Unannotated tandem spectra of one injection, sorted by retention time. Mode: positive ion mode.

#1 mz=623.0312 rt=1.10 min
623.028 / 100; 540.003 / 98; 477.988 / 38; 393.981 / 32; 286.143 / 28; 355.983 / 26; 584.882 / 26; 205.098 / 25; 127.040 / 25; 541.014 / 25; 290.925 / 24; 118.085 / 23; 288.985 / 23; 378.074 / 23; 540.059 / 22; 413.978 / 22; 558.020 / 22; 568.276 / 21; 408.953 / 21; 376.923 / 20; 404.144 / 20; 429.083 / 19; 459.964 / 18; 496.935 / 16; 216.977 / 16; 192.004 / 14; 562.995 / 14; 578.166 / 14

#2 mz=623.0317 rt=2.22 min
623.030 / 100; 511.351 / 41; 388.794 / 35; 540.004 / 35; 404.807 / 32; 477.001 / 32; 110.071 / 30; 404.043 / 30; 544.076 / 28; 341.281 / 27; 347.346 / 27; 521.011 / 27; 374.022 / 27; 438.926 / 27; 189.057 / 25; 338.924 / 24; 541.002 / 24; 167.108 / 24; 413.173 / 22; 413.088 / 21; 295.096 / 20; 330.064 / 20; 414.176 / 18; 564.013 / 18; 257.272 / 17; 356.966 / 17; 511.256 / 17; 612.714 / 16

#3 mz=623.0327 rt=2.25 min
623.028 / 100; 115.046 / 34; 540.007 / 26; 389.998 / 23; 342.925 / 21; 457.974 / 21; 464.742 / 21; 477.988 / 21; 331.959 / 20; 353.961 / 19; 382.159 / 19; 595.084 / 19; 435.974 / 19; 527.256 / 19; 198.891 / 18; 541.992 / 17; 352.153 / 17; 479.031 / 17; 597.011 / 17; 267.934 / 16; 372.064 / 14; 248.923 / 14; 458.992 / 13; 558.020 / 13; 617.764 / 13; 332.209 / 13; 432.958 / 13; 362.134 / 12

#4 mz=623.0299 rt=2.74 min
623.032 / 100; 539.992 / 89; 465.231 / 54; 262.895 / 53; 477.996 / 53; 397.081 / 52; 415.070 / 52; 475.986 / 50; 137.032 / 47; 370.907 / 47; 540.029 / 47; 240.132 / 44; 472.899 / 44; 342.174 / 43; 354.941 / 41; 500.939 / 41; 511.256 / 39; 527.146 / 38; 542.010 / 37; 331.876 / 36; 371.182 / 36; 461.222 / 34; 541.016 / 34; 453.023 / 33; 548.267 / 33; 556.832 / 33; 340.863 / 31; 374.107 / 30

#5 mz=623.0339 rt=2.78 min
540.002 / 100; 364.059 / 43; 426.944 / 43; 462.897 / 42; 315.952 / 38; 338.844 / 38; 300.837 / 36; 575.711 / 36; 477.987 / 34; 623.034 / 32; 211.091 / 30; 342.039 / 30; 457.141 / 29; 508.850 / 29; 476.012 / 28; 413.181 / 28; 221.975 / 26; 376.954 / 26; 483.781 / 26; 429.416 / 26; 444.793 / 26; 566.117 / 26; 590.255 / 26; 602.269 / 26; 455.901 / 25; 558.023 / 23; 269.130 / 23; 413.964 / 23

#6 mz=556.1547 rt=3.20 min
136.062 / 100; 138.057 / 13; 137.063 / 13; 207.069 / 13; 112.051 / 12; 192.075 / 9; 126.055 / 8; 277.116 / 7; 127.088 / 6; 235.073 / 6; 328.142 / 6; 512.183 / 5; 387.846 / 5; 216.091 / 5; 553.266 / 5; 129.106 / 5; 239.074 / 5; 240.144 / 5; 155.081 / 5; 187.068 / 5; 271.090 / 4; 127.049 / 4; 234.093 / 4; 324.128 / 4; 119.034 / 4; 227.102 / 4; 330.082 / 4; 113.069 / 4

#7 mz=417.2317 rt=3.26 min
217.117 / 100; 218.117 / 34; 127.082 / 26; 143.116 / 20; 229.152 / 20; 222.120 / 20; 240.126 / 18; 339.979 / 18; 199.101 / 18; 201.121 / 18; 173.124 / 18; 305.050 / 17; 138.054 / 17; 412.180 / 17; 365.711 / 16; 124.093 / 16; 187.141 / 16; 356.220 / 15; 268.137 / 15; 289.117 / 15; 190.122 / 15; 308.115 / 15; 168.063 / 15; 102.054 / 15; 405.183 / 15; 187.110 / 14; 189.083 / 14; 230.146 / 14

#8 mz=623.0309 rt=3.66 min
216.146 / 100; 330.913 / 100; 450.239 / 94; 387.149 / 91; 475.982 / 86; 477.991 / 85; 551.250 / 85; 390.842 / 82; 435.086 / 82; 487.996 / 82; 136.056 / 80; 331.960 / 80; 371.171 / 80; 448.793 / 80; 461.226 / 78; 248.976 / 75; 366.125 / 75; 558.005 / 75; 141.061 / 74; 287.082 / 74; 524.193 / 74; 540.012 / 74; 126.049 / 72; 192.076 / 72; 263.133 / 72; 391.987 / 72; 225.096 / 71; 233.169 / 71

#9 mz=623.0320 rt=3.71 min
540.009 / 100; 623.028 / 75; 506.727 / 71; 359.002 / 70; 235.131 / 64; 155.077 / 62; 531.299 / 60; 213.135 / 59; 232.081 / 56; 459.720 / 55; 324.132 / 54; 478.192 / 54; 563.943 / 54; 213.115 / 52; 399.124 / 52; 416.959 / 51; 606.227 / 51; 290.091 / 50; 398.401 / 50; 142.055 / 49; 127.086 / 48; 368.049 / 48; 404.179 / 48; 342.142 / 47; 451.058 / 46; 213.080 / 45; 340.217 / 45; 414.184 / 45

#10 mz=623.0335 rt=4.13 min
623.025 / 100; 408.210 / 80; 181.056 / 65; 290.932 / 64; 329.126 / 64; 440.198 / 63; 558.027 / 60; 159.094 / 59; 196.117 / 58; 477.975 / 58; 279.092 / 56; 286.184 / 55; 269.936 / 54; 388.171 / 54; 394.131 / 54; 185.943 / 52; 280.129 / 52; 282.934 / 52; 163.883 / 51; 362.676 / 51; 167.044 / 50; 311.085 / 50; 478.962 / 50; 130.062 / 49; 327.145 / 49; 383.213 / 49; 444.177 / 49; 511.922 / 49

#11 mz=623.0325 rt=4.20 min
623.031 / 100; 540.015 / 53; 405.211 / 43; 420.805 / 42; 310.215 / 38; 600.913 / 37; 201.126 / 36; 373.957 / 36; 443.955 / 35; 120.083 / 34; 275.144 / 32; 562.961 / 30; 204.171 / 30; 541.996 / 30; 185.161 / 29; 438.173 / 29; 302.135 / 29; 306.884 / 29; 136.059 / 27; 279.122 / 27; 379.161 / 26; 501.126 / 26; 173.128 / 26; 413.969 / 26; 288.144 / 25; 292.130 / 25; 364.161 / 25; 188.143 / 25

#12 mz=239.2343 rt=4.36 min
194.081 / 100; 193.072 / 19; 143.087 / 17; 103.056 / 14; 144.009 / 13; 180.059 / 12; 226.077 / 11; 154.944 / 11; 179.995 / 10; 195.089 / 10; 122.082 / 10; 181.069 / 9; 198.078 / 9; 185.131 / 9; 207.050 / 8; 168.052 / 8; 154.062 / 8; 222.019 / 7; 158.938 / 7; 200.112 / 7; 133.998 / 6; 157.166 / 6; 146.967 / 6; 221.010 / 5; 192.881 / 5; 166.094 / 5; 167.082 / 5

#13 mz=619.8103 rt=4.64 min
145.051 / 100; 380.861 / 100; 268.162 / 96; 143.082 / 93; 386.234 / 93; 427.687 / 91; 445.900 / 89; 204.083 / 87; 375.268 / 85; 362.161 / 84; 247.140 / 80; 116.071 / 79; 561.062 / 79; 223.131 / 76; 247.044 / 75; 509.918 / 75; 347.057 / 73; 232.038 / 72; 215.139 / 71; 217.141 / 71; 248.145 / 71; 379.033 / 69; 103.121 / 67; 276.121 / 65; 563.244 / 65; 444.722 / 64; 492.495 / 64; 605.375 / 61

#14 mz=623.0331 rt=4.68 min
623.036 / 100; 426.878 / 47; 204.085 / 46; 228.136 / 45; 337.264 / 41; 120.080 / 40; 301.123 / 39; 458.949 / 39; 565.799 / 39; 130.062 / 38; 170.050 / 38; 416.830 / 38; 417.024 / 37; 443.197 / 37; 538.821 / 37; 132.104 / 36; 371.182 / 35; 391.176 / 35; 205.083 / 32; 362.959 / 32; 427.095 / 31; 130.121 / 31; 359.261 / 31; 378.185 / 31; 234.135 / 30; 508.128 / 30; 599.325 / 30; 145.055 / 29

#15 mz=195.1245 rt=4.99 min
169.076 / 100; 179.059 / 53; 137.060 / 27; 135.042 / 23; 70.995 / 17; 134.943 / 16; 180.061 / 15; 115.059 / 14; 170.078 / 13; 174.976 / 13; 171.068 / 13; 168.065 / 12; 121.102 / 12; 151.975 / 12; 109.958 / 11; 144.083 / 10; 155.001 / 10; 169.947 / 10; 150.093 / 9; 154.939 / 9; 193.036 / 9; 152.050 / 8; 107.090 / 7; 119.052 / 6

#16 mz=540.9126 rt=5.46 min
354.943 / 100; 352.947 / 77; 381.028 / 72; 379.032 / 46; 152.999 / 25; 540.916 / 23; 380.038 / 17; 210.067 / 15; 353.951 / 14; 382.031 / 13; 200.952 / 12; 442.930 / 12; 355.947 / 11; 538.912 / 10; 446.922 / 9; 212.949 / 9; 444.927 / 8; 383.073 / 8; 275.042 / 7; 182.071 / 6; 354.226 / 6; 380.082 / 6; 174.956 / 6; 189.041 / 6; 437.183 / 6; 217.135 / 5; 300.110 / 5; 153.066 / 5

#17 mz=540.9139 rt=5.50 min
352.946 / 100; 354.944 / 88; 379.031 / 63; 381.030 / 59; 540.913 / 40; 355.948 / 20; 380.035 / 19; 153.000 / 18; 353.950 / 18; 538.917 / 15; 210.068 / 15; 200.951 / 12; 202.949 / 12; 444.922 / 11; 274.029 / 7; 382.032 / 7; 457.950 / 6; 313.139 / 6; 356.942 / 5; 459.953 / 4

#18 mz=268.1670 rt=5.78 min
159.067 / 100; 184.074 / 94; 198.089 / 36; 172.074 / 31; 185.083 / 22; 210.092 / 13; 168.079 / 13; 199.094 / 12; 158.059 / 12; 160.072 / 11; 144.047 / 10; 91.057 / 9; 123.118 / 9; 146.058 / 9; 132.976 / 9; 212.109 / 9; 145.050 / 8; 142.045 / 8; 130.066 / 8; 186.095 / 8; 200.110 / 8; 197.084 / 8; 173.078 / 7; 198.020 / 7; 107.072 / 7; 139.073 / 7; 101.018 / 6; 105.072 / 6

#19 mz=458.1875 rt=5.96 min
337.203 / 100; 319.194 / 70; 338.205 / 28; 320.196 / 18; 355.216 / 16; 303.232 / 10; 321.202 / 9; 244.262 / 6; 309.181 / 5; 345.229 / 5; 111.051 / 5; 360.226 / 5; 356.302 / 5; 210.889 / 5; 243.120 / 4; 339.389 / 4; 119.087 / 4; 168.065 / 4; 282.149 / 4; 339.220 / 4; 417.183 / 4

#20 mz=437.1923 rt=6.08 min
437.195 / 100; 303.118 / 32; 304.115 / 20; 123.085 / 19; 232.986 / 18; 137.048 / 15; 135.045 / 15; 133.109 / 15; 219.173 / 14; 303.143 / 14; 192.986 / 14; 323.184 / 13; 213.129 / 13; 283.124 / 13; 229.089 / 13; 339.195 / 13; 392.168 / 13; 147.114 / 12; 338.920 / 12; 349.133 / 12; 112.046 / 12; 199.076 / 12; 318.193 / 12; 242.061 / 11; 265.162 / 11; 334.317 / 11; 344.244 / 11; 108.088 / 11

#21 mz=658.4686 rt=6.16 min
244.261 / 100; 245.266 / 15; 437.189 / 12; 270.174 / 9; 244.302 / 8; 272.187 / 7; 339.279 / 6; 429.346 / 6; 171.060 / 6; 246.267 / 6; 243.253 / 6; 313.267 / 5; 203.101 / 5; 340.287 / 5; 531.734 / 5; 103.072 / 5; 155.104 / 5; 373.150 / 5; 460.287 / 5; 285.243 / 5; 305.246 / 5; 338.847 / 5; 371.109 / 5; 303.231 / 5; 261.032 / 4; 321.118 / 4; 337.104 / 4; 508.231 / 4

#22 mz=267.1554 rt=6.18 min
184.075 / 100; 159.067 / 65; 210.089 / 63; 185.083 / 59; 168.078 / 32; 172.075 / 27; 145.052 / 26; 183.065 / 22; 198.091 / 21; 196.076 / 20; 173.083 / 16; 211.094 / 15; 130.061 / 12; 98.980 / 12; 206.081 / 12; 158.923 / 11; 224.106 / 11; 109.012 / 10; 107.083 / 10; 115.007 / 10; 152.961 / 10; 229.098 / 10; 136.086 / 9; 154.996 / 9; 158.058 / 9; 212.101 / 9; 124.945 / 9; 136.934 / 9

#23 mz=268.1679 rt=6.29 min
184.074 / 100; 210.089 / 74; 185.081 / 56; 159.067 / 55; 183.067 / 34; 172.075 / 28; 168.080 / 25; 196.075 / 21; 268.167 / 20; 211.095 / 16; 197.079 / 14; 198.088 / 14; 186.089 / 13; 145.052 / 11; 224.106 / 11; 199.097 / 10; 130.064 / 7; 158.061 / 7; 160.070 / 6; 212.102 / 6; 173.081 / 4

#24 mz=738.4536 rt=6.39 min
437.192 / 100; 184.072 / 48; 438.198 / 27; 177.105 / 9; 439.191 / 9; 247.244 / 7; 285.162 / 7; 441.203 / 6; 490.234 / 6; 438.104 / 6; 324.258 / 6; 325.217 / 6; 735.562 / 6; 111.043 / 6; 322.227 / 5; 439.148 / 5; 425.056 / 5; 127.049 / 5; 308.212 / 5; 422.249 / 5; 585.097 / 5; 601.249 / 5; 672.236 / 5; 323.198 / 5; 440.191 / 5; 662.812 / 5; 444.227 / 5; 323.248 / 5

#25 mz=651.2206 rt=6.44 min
337.103 / 100; 437.190 / 18; 338.106 / 16; 366.136 / 12; 239.090 / 12; 240.095 / 12; 337.224 / 10; 274.821 / 10; 477.297 / 10; 339.201 / 10; 368.228 / 9; 171.140 / 9; 174.095 / 9; 397.124 / 9; 595.346 / 9; 628.562 / 9; 213.068 / 9; 337.057 / 9; 155.035 / 8; 317.212 / 8; 363.323 / 8; 136.119 / 8; 350.294 / 8; 171.065 / 8; 341.259 / 8; 351.213 / 8; 562.333 / 8; 153.128 / 8

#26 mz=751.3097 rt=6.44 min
437.189 / 100; 337.106 / 40; 438.197 / 30; 338.106 / 20; 337.232 / 15; 336.219 / 15; 138.079 / 12; 184.072 / 11; 272.210 / 10; 204.083 / 9; 245.232 / 9; 286.187 / 9; 341.076 / 9; 338.298 / 9; 437.129 / 8; 651.428 / 8; 435.162 / 8; 606.550 / 8; 511.337 / 8; 375.234 / 8; 455.171 / 7; 207.107 / 7; 249.155 / 7; 364.260 / 7; 282.284 / 7; 602.591 / 7; 747.375 / 7; 340.298 / 7

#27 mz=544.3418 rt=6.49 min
272.199 / 100; 184.070 / 83; 104.107 / 39; 273.202 / 31; 402.913 / 19; 119.087 / 19; 338.273 / 18; 270.180 / 17; 321.899 / 16; 132.107 / 16; 398.270 / 15; 125.016 / 15; 240.030 / 15; 133.063 / 14; 185.096 / 13; 285.108 / 13; 301.130 / 13; 331.185 / 13; 411.740 / 13; 381.343 / 13; 184.107 / 13; 265.185 / 13; 450.830 / 13; 277.142 / 12; 175.111 / 12; 273.021 / 12; 361.783 / 12; 339.191 / 12

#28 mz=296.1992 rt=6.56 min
159.066 / 100; 172.074 / 73; 184.074 / 53; 185.082 / 49; 186.090 / 25; 158.059 / 19; 210.091 / 19; 224.107 / 18; 168.079 / 14; 155.075 / 14; 198.093 / 12; 123.121 / 12; 163.883 / 12; 196.076 / 11; 158.101 / 11; 107.088 / 11; 277.215 / 10; 95.084 / 10; 152.145 / 9; 91.055 / 9; 146.059 / 9; 78.926 / 9; 135.121 / 9; 237.122 / 9; 190.163 / 8; 183.077 / 8; 199.028 / 8; 121.099 / 8

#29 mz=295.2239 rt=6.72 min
159.067 / 100; 172.074 / 60; 173.082 / 24; 184.074 / 15; 186.089 / 15; 185.080 / 9; 160.076 / 7; 198.090 / 7; 200.106 / 7; 158.058 / 5; 213.112 / 5; 130.066 / 4

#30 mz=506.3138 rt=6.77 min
506.313 / 100; 295.225 / 53; 210.076 / 44; 491.289 / 23; 348.227 / 21; 197.068 / 21; 149.130 / 20; 212.088 / 19; 461.264 / 19; 258.034 / 18; 107.088 / 18; 305.197 / 17; 135.116 / 17; 154.131 / 17; 353.217 / 17; 362.255 / 16; 205.140 / 16; 140.071 / 15; 148.085 / 15; 182.114 / 15; 284.199 / 15; 307.239 / 15; 162.005 / 15; 183.089 / 15; 184.072 / 15; 324.128 / 15; 390.229 / 15; 171.138 / 15

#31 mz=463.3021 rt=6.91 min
463.302 / 100; 377.189 / 19; 375.195 / 18; 328.181 / 18; 129.094 / 17; 180.965 / 17; 253.175 / 16; 104.108 / 16; 447.383 / 15; 293.309 / 15; 140.019 / 14; 194.114 / 14; 378.208 / 14; 122.071 / 14; 327.289 / 14; 138.099 / 14; 335.212 / 14; 197.031 / 14; 212.004 / 14; 163.954 / 13; 223.122 / 13; 142.026 / 13; 204.060 / 13; 197.131 / 13; 292.301 / 13; 429.358 / 13; 313.171 / 13; 179.100 / 12

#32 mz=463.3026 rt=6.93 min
463.302 / 100; 210.091 / 16; 129.104 / 15; 162.943 / 15; 292.307 / 14; 241.054 / 13; 240.027 / 12; 407.190 / 12; 270.167 / 12; 215.084 / 11; 173.130 / 11; 378.309 / 11; 136.082 / 11; 207.135 / 11; 61.060 / 10; 389.276 / 10; 411.824 / 10; 199.089 / 10; 241.214 / 10; 257.083 / 10; 328.188 / 10; 461.371 / 10; 417.763 / 10; 118.086 / 10; 292.694 / 10; 114.050 / 9; 153.096 / 9; 318.040 / 9

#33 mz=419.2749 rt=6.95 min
419.275 / 100; 343.205 / 20; 93.073 / 14; 240.030 / 13; 245.133 / 13; 343.326 / 13; 183.000 / 13; 185.074 / 13; 262.904 / 13; 325.206 / 13; 115.056 / 13; 302.090 / 13; 358.244 / 13; 224.151 / 12; 370.195 / 12; 295.838 / 12; 145.098 / 12; 200.101 / 11; 116.069 / 11; 149.103 / 11; 166.066 / 11; 157.091 / 11; 110.071 / 10; 184.071 / 10; 171.063 / 10; 239.055 / 10; 293.144 / 10; 296.183 / 10

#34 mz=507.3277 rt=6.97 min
507.326 / 100; 184.073 / 28; 212.095 / 16; 363.205 / 14; 446.271 / 14; 461.267 / 14; 98.990 / 11; 189.153 / 11; 444.261 / 11; 383.197 / 11; 185.074 / 11; 120.964 / 11; 327.296 / 11; 341.304 / 11; 91.055 / 10; 104.106 / 9; 213.126 / 9; 372.209 / 9; 105.068 / 9; 164.117 / 9; 433.202 / 9; 173.016 / 9; 221.129 / 9; 250.099 / 9; 266.147 / 9; 270.141 / 9; 364.214 / 9; 211.087 / 9

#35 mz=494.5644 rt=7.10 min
494.562 / 100; 184.075 / 41; 242.284 / 31; 353.300 / 24; 209.077 / 21; 324.092 / 15; 301.234 / 15; 321.239 / 14; 127.074 / 14; 311.063 / 14; 318.271 / 13; 168.068 / 13; 298.202 / 13; 277.146 / 13; 95.092 / 13; 364.267 / 13; 258.830 / 12; 381.238 / 12; 475.426 / 12; 241.133 / 12; 241.151 / 12; 279.238 / 12; 116.046 / 12; 151.010 / 12; 295.137 / 12; 355.219 / 12; 254.137 / 12; 175.988 / 11

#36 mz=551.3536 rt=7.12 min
551.355 / 100; 105.035 / 16; 459.213 / 15; 252.157 / 15; 104.110 / 14; 163.146 / 13; 242.299 / 13; 251.022 / 13; 253.181 / 13; 339.220 / 13; 175.116 / 13; 338.207 / 13; 506.359 / 13; 153.125 / 13; 199.123 / 13; 279.105 / 13; 293.201 / 13; 369.159 / 13; 381.180 / 12; 300.199 / 12; 419.252 / 12; 385.192 / 12; 489.402 / 12; 173.031 / 11; 233.071 / 11; 488.343 / 11; 186.084 / 11; 187.149 / 11

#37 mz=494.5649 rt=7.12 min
494.567 / 100; 353.306 / 20; 167.072 / 16; 362.259 / 15; 184.073 / 13; 282.235 / 12; 129.065 / 11; 186.119 / 11; 104.107 / 10; 129.101 / 10; 321.255 / 9; 294.243 / 9; 149.137 / 9; 201.061 / 9; 321.164 / 9; 352.339 / 9; 237.067 / 8; 239.141 / 8; 254.933 / 8; 466.402 / 8; 145.070 / 8; 122.064 / 8; 155.010 / 8; 395.185 / 8; 373.230 / 8; 419.166 / 8; 207.204 / 8; 393.054 / 8

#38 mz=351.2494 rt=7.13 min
184.072 / 100; 264.266 / 44; 265.270 / 27; 125.000 / 17; 185.076 / 15; 135.114 / 12; 249.170 / 12; 296.200 / 11; 136.063 / 11; 281.181 / 10; 139.094 / 10; 142.951 / 10; 173.052 / 10; 121.063 / 10; 183.162 / 10; 175.150 / 9; 275.147 / 9; 96.080 / 9; 193.058 / 9; 209.083 / 9; 278.288 / 9; 107.088 / 9; 227.086 / 9; 339.187 / 9; 166.062 / 9; 220.880 / 9; 338.196 / 9; 241.106 / 8

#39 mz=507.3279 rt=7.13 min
507.329 / 100; 104.107 / 37; 184.074 / 29; 153.127 / 24; 462.266 / 15; 363.205 / 13; 314.114 / 12; 355.214 / 11; 107.092 / 11; 211.084 / 10; 166.060 / 10; 173.086 / 10; 257.243 / 10; 283.221 / 10; 461.261 / 10; 125.001 / 9; 343.311 / 9; 171.142 / 9; 270.274 / 8; 477.079 / 8; 362.361 / 8; 120.962 / 8; 163.115 / 8; 443.241 / 8; 124.091 / 8; 185.090 / 8; 342.309 / 7; 156.012 / 7

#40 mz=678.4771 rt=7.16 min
184.071 / 100; 291.227 / 91; 133.085 / 80; 153.126 / 62; 239.088 / 31; 247.203 / 30; 264.265 / 29; 111.045 / 25; 177.112 / 25; 231.085 / 23; 171.073 / 19; 179.143 / 18; 121.065 / 17; 107.090 / 17; 343.212 / 16; 279.168 / 16; 120.085 / 15; 211.134 / 15; 295.175 / 14; 163.110 / 14; 199.157 / 14; 355.375 / 14; 364.282 / 14; 381.315 / 13; 340.375 / 13; 261.041 / 13; 293.111 / 13; 346.220 / 13

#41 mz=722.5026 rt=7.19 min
184.073 / 100; 185.074 / 26; 133.086 / 22; 177.113 / 19; 221.135 / 17; 335.255 / 13; 291.228 / 12; 175.096 / 11; 722.508 / 10; 292.238 / 10; 204.089 / 9; 441.136 / 9; 336.258 / 8; 293.081 / 7; 580.351 / 7; 542.477 / 7; 580.545 / 7; 586.430 / 7; 69.978 / 6; 247.201 / 6; 318.235 / 6; 425.285 / 6; 705.476 / 6; 186.077 / 6; 309.182 / 6; 168.134 / 6; 393.259 / 6; 445.308 / 6

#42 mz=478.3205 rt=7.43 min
478.320 / 100; 435.235 / 4; 159.000 / 4; 282.700 / 4; 463.328 / 3; 199.098 / 3; 140.026 / 2; 237.141 / 2; 449.289 / 2; 335.336 / 2; 418.239 / 2; 130.067 / 2; 242.119 / 2; 286.307 / 2; 112.111 / 2; 226.069 / 2; 228.103 / 2; 434.211 / 2; 435.272 / 2; 229.155 / 2; 149.100 / 2; 169.097 / 2; 377.196 / 2; 476.240 / 2; 207.095 / 2; 218.056 / 2; 341.301 / 2; 435.198 / 2

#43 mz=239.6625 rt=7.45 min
218.133 / 100; 189.101 / 23; 132.081 / 22; 204.116 / 22; 151.085 / 20; 165.103 / 20; 203.110 / 17; 148.071 / 13; 208.124 / 13; 225.090 / 10; 170.995 / 9; 155.038 / 9; 143.068 / 9; 105.034 / 9; 184.077 / 9; 196.103 / 9; 205.100 / 8; 107.088 / 8; 181.084 / 8; 185.134 / 8; 190.100 / 8; 140.095 / 7; 142.156 / 7; 231.085 / 7; 190.147 / 7; 208.061 / 7; 217.801 / 7

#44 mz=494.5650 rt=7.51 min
494.564 / 100; 225.125 / 5; 355.321 / 5; 419.810 / 5; 361.809 / 5; 123.042 / 5; 286.298 / 5; 198.073 / 5; 320.324 / 5; 129.139 / 4; 195.010 / 4; 324.343 / 4; 336.349 / 4; 488.426 / 4; 460.820 / 4; 163.059 / 4; 310.996 / 4; 204.168 / 4; 199.095 / 4; 296.187 / 4; 281.161 / 4; 321.324 / 4; 130.085 / 4; 356.335 / 4; 321.221 / 4; 413.326 / 4; 338.342 / 4; 351.243 / 4

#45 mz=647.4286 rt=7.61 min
321.238 / 100; 349.175 / 58; 322.247 / 20; 350.182 / 19; 264.266 / 19; 347.254 / 12; 184.071 / 12; 224.246 / 12; 180.131 / 11; 352.305 / 11; 335.263 / 10; 319.201 / 10; 252.271 / 10; 348.788 / 10; 317.973 / 9; 299.258 / 9; 321.296 / 9; 350.268 / 9; 317.197 / 9; 345.196 / 9; 351.177 / 9; 544.155 / 9; 270.324 / 9; 349.245 / 9; 285.232 / 9; 113.059 / 8; 348.265 / 8; 351.251 / 8

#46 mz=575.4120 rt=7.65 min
575.413 / 100; 321.240 / 17; 287.314 / 15; 296.306 / 14; 297.245 / 14; 286.307 / 13; 270.323 / 13; 112.124 / 12; 175.032 / 12; 289.100 / 12; 277.223 / 12; 294.318 / 12; 545.333 / 12; 337.195 / 12; 187.157 / 11; 373.234 / 11; 179.007 / 11; 244.159 / 11; 319.197 / 11; 279.189 / 11; 301.143 / 11; 192.076 / 11; 236.098 / 10; 184.072 / 10; 349.178 / 10; 204.088 / 10; 322.245 / 10; 400.315 / 10

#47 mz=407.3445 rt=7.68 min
184.071 / 100; 264.266 / 53; 405.295 / 19; 265.266 / 15; 307.232 / 14; 251.268 / 12; 347.153 / 11; 262.251 / 9; 109.076 / 9; 163.016 / 9; 195.196 / 9; 265.298 / 9; 266.277 / 9; 111.114 / 9; 338.203 / 8; 351.176 / 8; 129.107 / 8; 254.185 / 8; 299.167 / 8; 149.018 / 8; 233.223 / 8; 407.348 / 8; 363.243 / 8; 341.273 / 7; 109.103 / 7; 247.238 / 7; 173.130 / 7; 118.085 / 7

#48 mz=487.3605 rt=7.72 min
487.357 / 100; 230.185 / 18; 95.084 / 14; 437.274 / 13; 209.166 / 13; 369.235 / 12; 112.114 / 11; 167.087 / 11; 251.044 / 11; 310.912 / 11; 204.080 / 11; 224.059 / 11; 359.242 / 11; 181.958 / 11; 247.238 / 11; 286.301 / 11; 343.230 / 11; 403.080 / 11; 137.132 / 10; 295.004 / 10; 235.027 / 10; 256.125 / 10; 233.078 / 10; 186.049 / 10; 294.970 / 10; 313.167 / 10; 133.097 / 9; 202.051 / 9

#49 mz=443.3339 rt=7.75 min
443.330 / 100; 264.264 / 19; 259.150 / 17; 119.090 / 16; 281.125 / 15; 296.300 / 15; 417.309 / 15; 401.179 / 15; 141.075 / 14; 137.069 / 14; 216.100 / 14; 255.133 / 14; 341.190 / 14; 164.160 / 13; 203.138 / 13; 349.100 / 13; 225.033 / 13; 140.071 / 12; 180.959 / 12; 252.149 / 12; 336.156 / 12; 367.374 / 12; 145.134 / 12; 307.030 / 12; 173.073 / 11; 256.055 / 11; 101.064 / 11; 217.074 / 11

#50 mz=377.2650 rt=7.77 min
131.085 / 100; 184.071 / 91; 264.273 / 81; 96.098 / 76; 95.082 / 72; 126.065 / 70; 189.136 / 70; 161.098 / 62; 185.139 / 61; 163.153 / 59; 338.211 / 59; 157.950 / 58; 282.279 / 57; 121.065 / 56; 313.206 / 56; 105.068 / 55; 193.113 / 55; 129.076 / 54; 145.102 / 54; 174.076 / 54; 177.161 / 54; 212.230 / 54; 377.262 / 53; 163.021 / 52; 121.100 / 51; 143.089 / 49; 107.088 / 48; 282.182 / 48

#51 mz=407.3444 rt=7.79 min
184.072 / 100; 264.267 / 77; 331.217 / 28; 185.077 / 27; 265.270 / 23; 405.329 / 22; 313.204 / 16; 349.216 / 15; 262.251 / 14; 124.998 / 13; 109.103 / 12; 245.226 / 12; 184.137 / 11; 314.223 / 11; 373.012 / 11; 315.260 / 10; 281.288 / 10; 293.242 / 10; 368.383 / 10; 372.244 / 10; 166.069 / 10; 405.379 / 10; 286.315 / 9; 390.344 / 9; 213.097 / 9; 169.095 / 9; 211.215 / 9; 311.256 / 9

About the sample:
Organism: Homo sapiens
MS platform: maXis
Dose: pH 6
Clinical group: cystic fibrosis
Treatment: culture in medium at set pH
Material: cystic fibrosis sputum
Title: WinCF pH Experiment Dec 2015
Keywords: Cystic Fibrosis
